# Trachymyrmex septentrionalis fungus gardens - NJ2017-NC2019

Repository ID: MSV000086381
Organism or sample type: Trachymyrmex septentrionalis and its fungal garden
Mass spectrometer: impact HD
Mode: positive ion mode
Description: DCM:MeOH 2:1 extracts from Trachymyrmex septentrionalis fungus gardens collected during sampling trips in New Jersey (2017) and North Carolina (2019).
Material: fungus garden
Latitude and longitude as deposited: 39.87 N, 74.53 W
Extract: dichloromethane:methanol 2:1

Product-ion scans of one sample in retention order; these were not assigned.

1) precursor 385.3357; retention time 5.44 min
69.037:5 81.039:8 82.035:4 83.054:8 85.009:3 93.040:3 95.056:14 96.053:4 97.036:6 97.072:10 101.043:7 103.022:8 107.058:5 109.073:11 111.054:5 111.091:6 121.075:8 123.091:6 135.093:6 137.108:4 149.109:9 268.287:100 269.290:18 275.263:3 282.302:7 292.288:42 293.290:7 310.300:75 311.300:26 312.304:4 324.316:4 325.303:4 385.335:22

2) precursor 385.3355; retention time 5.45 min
60.010:4 69.037:4 81.038:5 83.054:10 85.010:6 93.040:3 95.056:9 96.052:8 97.036:12 97.072:10 100.047:3 101.042:3 103.022:11 107.058:8 109.074:12 111.054:4 111.089:6 121.075:7 123.091:5 135.093:5 137.108:4 149.110:9 163.126:4 268.286:100 269.290:19 275.258:3 282.303:7 292.288:32 293.275:9 294.273:3 310.299:66 311.298:22 312.300:3 324.315:3 325.301:4 385.334:17

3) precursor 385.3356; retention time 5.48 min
69.036:4 83.054:10 85.009:3 85.071:3 93.041:6 95.056:11 96.053:6 97.036:14 97.072:12 100.047:4 103.021:9 107.058:6 109.074:9 111.090:6 121.075:5 123.091:5 135.093:4 149.109:7 163.126:4 268.286:100 269.290:15 275.260:5 282.304:10 292.289:33 293.275:8 294.272:5 310.300:57 311.299:23 312.299:3 325.301:3 385.336:19

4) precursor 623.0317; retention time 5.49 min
125.966:4 269.924:4 287.937:4 289.932:5 290.917:4 291.928:4 331.945:10 333.940:5 351.953:7 353.948:4 373.959:5 393.964:18 413.972:14 415.968:9 455.982:17 457.979:5 475.989:18 477.986:35 478.984:4 540.004:89 541.007:9 545.218:5 558.015:26 559.018:4 605.237:6 623.032:100

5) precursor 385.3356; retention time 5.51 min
69.037:4 83.054:7 85.008:4 95.056:12 96.051:5 97.036:13 97.072:10 103.023:8 107.057:5 109.073:15 111.089:5 121.078:5 123.091:6 135.091:4 139.087:3 149.109:11 268.287:100 269.290:13 275.261:5 282.303:6 292.288:31 293.272:8 294.270:4 310.299:52 311.299:23 312.301:3 385.338:17

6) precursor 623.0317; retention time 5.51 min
289.931:5 331.945:9 333.940:4 351.953:7 373.955:4 393.964:18 413.970:11 415.968:10 455.983:16 457.978:5 475.991:18 477.985:28 478.986:4 540.004:81 541.006:10 558.015:25 623.032:100

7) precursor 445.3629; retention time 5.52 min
81.038:12 95.056:15 105.040:16 107.057:17 109.074:21 121.074:24 133.077:25 135.093:22 145.077:14 147.094:37 149.110:22 157.081:18 159.094:18 161.073:16 161.109:13 163.091:12 173.076:34 175.092:33 185.112:14 191.088:46 199.131:19 213.146:13 215.127:19 241.177:12 247.228:12 269.175:37 273.172:13 287.188:57 288.190:18 343.254:18 409.337:35 410.344:16 427.352:100 428.355:46 443.341:16 445.362:84

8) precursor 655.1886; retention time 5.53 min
109.073:5 123.090:4 151.091:4 184.055:22 187.092:3 255.200:4 265.130:3 293.202:4 467.368:5 493.097:6 495.141:5 497.095:5 497.151:4 508.137:4 521.122:4 522.133:7 524.136:6 538.174:4 554.159:5 595.168:100 596.167:48 597.162:64 598.167:19 599.161:28 600.181:5 626.155:9 627.193:9 628.154:6 629.154:4 630.148:4 652.381:3 652.484:7 653.277:5 653.380:6 653.473:5 655.190:18

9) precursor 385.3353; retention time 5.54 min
60.010:5 69.036:4 81.039:5 83.055:9 85.009:4 93.041:7 95.056:11 96.051:4 97.036:13 97.073:12 101.044:3 103.023:5 107.058:5 109.074:10 111.053:4 111.090:6 121.077:7 123.089:7 125.106:4 126.028:4 135.092:6 149.110:11 163.127:7 268.287:100 269.290:14 275.260:6 282.303:6 292.288:26 293.279:9 294.270:4 310.299:62 311.299:20 312.301:4 324.315:8 325.305:4 385.333:16

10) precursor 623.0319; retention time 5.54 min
287.936:5 289.933:6 290.917:4 331.946:9 351.952:8 353.945:4 373.958:4 393.964:17 413.971:11 415.966:11 455.983:16 457.979:6 475.991:19 477.987:33 478.986:4 540.004:86 541.007:9 558.015:23 623.032:100

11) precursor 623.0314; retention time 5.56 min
269.923:5 289.932:6 311.937:4 331.944:11 351.952:7 353.947:4 373.958:4 393.964:19 395.960:5 413.970:14 415.967:12 455.983:18 457.978:5 475.990:21 477.986:34 540.004:94 541.006:9 558.015:30 623.031:100

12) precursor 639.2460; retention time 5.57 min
163.096:6 184.054:76 465.189:12 465.359:10 466.191:9 466.350:6 479.210:11 481.219:9 506.214:9 507.235:10 508.244:7 517.221:22 518.223:12 519.228:8 535.231:30 536.239:10 537.231:10 551.226:10 552.234:62 553.234:19 554.242:11 561.213:20 562.222:12 579.223:37 580.225:22 581.226:9 593.232:7 595.256:12 596.254:6 607.252:6 621.235:32 622.235:15 636.410:12 637.266:6 637.420:17 639.249:100

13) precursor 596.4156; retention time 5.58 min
136.040:2 184.054:4 251.110:3 255.199:3 313.268:2 547.290:3 558.412:3 560.406:3 578.405:11 579.415:4 580.423:3 582.366:2 593.294:9 593.377:5 594.293:4 594.367:4 596.416:100

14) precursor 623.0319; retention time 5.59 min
125.967:5 269.923:5 287.935:4 289.931:4 290.916:4 291.928:4 311.938:4 329.949:5 331.945:12 351.953:9 353.946:4 373.958:4 393.964:20 395.960:4 413.972:12 415.967:13 455.983:19 457.978:6 475.991:20 477.986:37 540.004:87 541.008:10 545.217:12 546.218:5 558.015:30 573.212:5 605.240:12 606.242:5 623.032:100

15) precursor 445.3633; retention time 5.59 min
81.039:8 95.055:14 107.057:10 109.075:12 121.075:13 131.062:12 133.075:10 135.093:12 145.078:10 147.094:10 157.080:13 159.096:14 161.111:7 163.090:7 171.098:16 173.073:7 173.109:6 175.091:15 175.129:9 185.112:8 187.091:8 187.130:11 189.110:8 191.085:8 197.113:8 201.109:8 203.087:8 225.150:8 269.179:8 287.186:16 409.340:9 410.342:8 427.352:28 428.352:15 443.331:16 445.361:100

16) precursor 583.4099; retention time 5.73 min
95.056:1 107.059:1 109.074:2 121.074:1 123.029:2 135.057:1 136.032:1 137.036:1 140.043:1 147.056:1 149.078:1 161.112:1 163.029:5 164.012:2 165.012:1 213.146:1 229.107:1 337.194:1 483.371:1 558.021:2 561.366:1 565.398:2 566.386:1 580.430:1 581.402:2 583.409:100

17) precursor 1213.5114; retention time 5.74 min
607.255:100 608.259:39 609.262:12

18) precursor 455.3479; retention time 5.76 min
95.056:22 107.058:18 109.075:16 119.059:24 121.074:21 123.091:10 133.077:62 135.092:19 145.077:21 147.094:49 149.110:27 159.096:22 161.112:36 163.126:11 173.111:12 175.129:16 177.070:12 179.089:9 179.123:10 187.130:17 189.146:85 190.148:10 191.160:17 201.145:53 203.162:100 204.165:10 207.157:11 213.144:14 221.173:9 229.180:19 235.153:11 243.193:11 247.155:23 409.345:12 437.334:14 453.327:13

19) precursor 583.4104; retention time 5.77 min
95.057:1 121.002:1 123.029:2 123.092:2 124.016:1 135.095:1 155.049:1 163.029:4 164.013:3 164.058:1 331.227:1 558.013:2 565.405:2 566.385:2 567.379:1 580.350:2 580.423:1 581.373:2 583.409:100

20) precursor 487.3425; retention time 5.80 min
95.057:4 123.093:3 133.077:4 135.091:5 165.070:3 175.091:4 189.143:3 191.161:4 209.062:4 231.158:5 285.173:5 286.173:3 331.181:6 333.201:5 381.306:9 382.316:3 409.303:3 423.321:28 424.325:12 427.311:5 439.316:5 441.335:3 469.328:100 470.329:40 471.333:8 485.109:13 485.323:9 485.363:6

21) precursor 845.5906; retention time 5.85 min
123.004:6 124.012:3 154.996:3 184.054:14 221.098:100 222.103:11 280.139:11 333.233:5 434.282:38 435.286:11 437.188:4

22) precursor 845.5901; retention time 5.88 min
123.003:6 154.998:3 184.054:27 221.098:100 222.102:9 280.141:14 313.261:3 434.283:38 435.286:14 437.189:8 842.558:3

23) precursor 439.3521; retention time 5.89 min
95.057:15 105.043:8 107.058:13 109.074:14 119.059:12 121.075:20 123.091:10 133.077:17 135.092:20 137.108:7 147.094:18 149.110:19 150.112:5 153.069:8 161.110:12 163.126:11 167.086:6 173.111:4 175.128:8 177.144:6 189.145:37 190.151:7 191.161:54 192.163:7 193.105:5 201.146:14 203.162:100 204.165:18 205.178:19 206.182:5 215.162:7 217.179:7 221.174:5 249.170:10 393.342:6 439.351:6

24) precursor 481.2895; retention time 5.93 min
168.044:2 207.078:2 355.216:53 356.220:11 373.226:2 479.310:14 481.288:100

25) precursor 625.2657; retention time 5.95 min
393.964:3 475.988:4 477.986:5 521.251:3 538.256:11 539.259:4 540.004:14 558.015:4 565.243:7 566.250:5 622.029:100 623.032:26 625.266:18

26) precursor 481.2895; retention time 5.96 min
121.076:2 168.045:3 207.082:2 355.216:47 356.220:12 357.223:2 373.224:3 479.310:13 479.340:12 481.289:100

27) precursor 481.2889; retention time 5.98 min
95.056:2 140.045:2 153.068:3 165.070:1 167.048:2 168.044:9 184.053:1 207.083:4 355.216:45 356.221:10 373.225:2 383.322:2 478.339:2 479.309:16 479.345:12 481.289:100

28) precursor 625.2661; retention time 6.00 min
393.964:3 475.990:3 477.986:5 538.255:5 540.005:15 558.015:4 565.243:4 622.029:100 623.032:25 625.266:8

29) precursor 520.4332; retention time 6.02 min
95.057:2 100.048:1 102.027:36 103.030:2 109.073:2 133.078:1 145.076:1 159.097:2 163.053:3 171.088:1 175.130:1 197.117:2 201.113:1 231.120:2 233.138:2 245.141:1 271.163:1 393.348:1 467.383:8 468.379:2 477.326:11 478.332:3 479.311:3 484.409:1 485.391:2 502.425:5 503.428:2 517.313:1 517.345:2 518.349:2 520.434:100

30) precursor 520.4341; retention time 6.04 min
100.048:2 102.027:28 107.058:2 123.090:1 133.074:1 135.058:1 137.107:1 157.080:1 163.053:2 171.095:1 173.113:1 183.119:1 201.111:1 207.083:1 209.060:1 231.118:1 233.141:1 239.071:1 245.142:1 335.208:1 407.367:1 463.315:2 464.325:1 467.385:5 468.381:2 477.330:8 478.339:2 479.310:4 479.346:3 480.315:2 481.320:2 502.424:4 503.420:2 517.357:1 518.348:4 520.434:100

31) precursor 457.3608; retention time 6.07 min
95.055:6 107.057:5 109.074:5 121.076:7 133.077:9 135.092:11 137.072:4 145.079:6 147.095:6 149.109:6 161.110:7 173.110:6 175.127:7 177.110:5 179.088:5 189.144:10 193.102:7 199.128:5 201.147:5 215.127:8 215.164:5 369.308:8 370.308:4 395.355:4 403.332:7 419.324:5 421.342:37 422.345:15 423.319:10 437.333:26 439.318:6 439.351:12 440.347:7 441.329:6 455.346:100 457.359:33

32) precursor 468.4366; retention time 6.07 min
81.038:7 85.034:5 93.041:4 95.057:4 102.064:12 107.059:4 109.072:8 111.013:4 112.085:8 119.059:4 123.091:7 147.095:4 149.071:4 154.100:4 163.127:4 173.113:4 175.128:5 184.055:4 184.116:6 187.092:4 189.144:7 208.115:4 215.125:6 239.166:4 311.283:55 312.287:17 328.313:14 368.345:100 369.347:25 412.382:4 453.331:22 454.336:6 465.332:9 466.287:4 466.329:7 468.435:50

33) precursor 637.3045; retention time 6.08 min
147.095:9 239.034:6 337.014:35 338.017:4 393.079:42 394.083:7 449.144:3 469.118:5 525.177:43 526.181:13 559.235:4 560.239:4 577.242:4 581.242:100 582.246:36 583.250:8 621.275:6 634.424:4 634.475:5 635.287:13 635.419:7 635.460:8 637.302:33

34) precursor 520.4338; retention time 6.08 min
95.057:3 102.027:36 103.027:2 109.073:5 123.090:2 135.056:2 148.097:2 167.050:2 207.083:2 231.119:2 239.075:4 277.197:2 393.341:2 428.379:2 429.392:2 461.306:2 463.307:2 467.388:2 468.387:3 477.328:5 478.345:2 479.309:6 480.352:2 481.327:2 485.395:1 502.423:5 503.428:2 517.343:3 518.338:3 520.435:100

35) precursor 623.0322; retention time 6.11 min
125.967:4 269.926:5 287.935:4 289.933:6 290.916:4 331.945:12 351.951:8 353.946:5 393.965:18 413.971:11 415.967:12 455.983:17 457.979:4 475.990:21 477.986:33 540.004:90 541.006:12 558.014:30 559.020:4 623.033:100

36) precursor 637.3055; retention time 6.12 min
109.073:6 121.075:6 131.062:5 147.094:12 184.056:5 239.031:8 337.014:32 338.020:5 393.079:56 394.079:11 469.117:14 470.119:4 479.246:9 493.266:7 525.181:38 526.178:16 527.182:5 537.254:5 547.234:7 551.269:12 552.269:55 553.275:30 554.276:6 561.241:5 577.242:5 579.260:12 581.242:100 582.246:43 583.249:7 607.250:9 608.264:5 633.433:5 634.429:26 635.289:31 635.436:17 637.306:38

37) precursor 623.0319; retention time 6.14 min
269.924:4 289.932:5 290.915:4 291.927:4 331.945:12 333.940:4 351.953:7 353.946:4 373.957:4 393.963:19 413.972:13 415.967:10 455.983:17 457.979:6 475.990:19 477.985:31 478.981:4 540.004:82 541.006:10 558.015:28 623.033:100

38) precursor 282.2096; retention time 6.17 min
134.072:69 135.075:12 190.138:2 201.060:2 210.113:10 211.118:11 282.209:100

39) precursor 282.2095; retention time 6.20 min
107.059:3 134.072:75 135.076:7 210.112:8 211.116:10 282.210:100

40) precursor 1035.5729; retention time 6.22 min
255.069:6 259.156:21 260.160:14 341.109:8 449.179:6 475.192:6 489.206:18 490.215:5 527.255:5 528.266:12 529.271:6 545.275:9 561.267:25 562.272:10 593.276:58 594.282:19 637.294:10 676.360:10 693.362:15 694.368:15 695.370:6 709.357:8 732.419:6 749.424:6 765.424:7 766.424:9 913.520:6 936.580:12 937.581:11 969.573:37 970.577:36 971.584:12 1002.574:71 1003.575:42 1004.582:15 1035.570:100
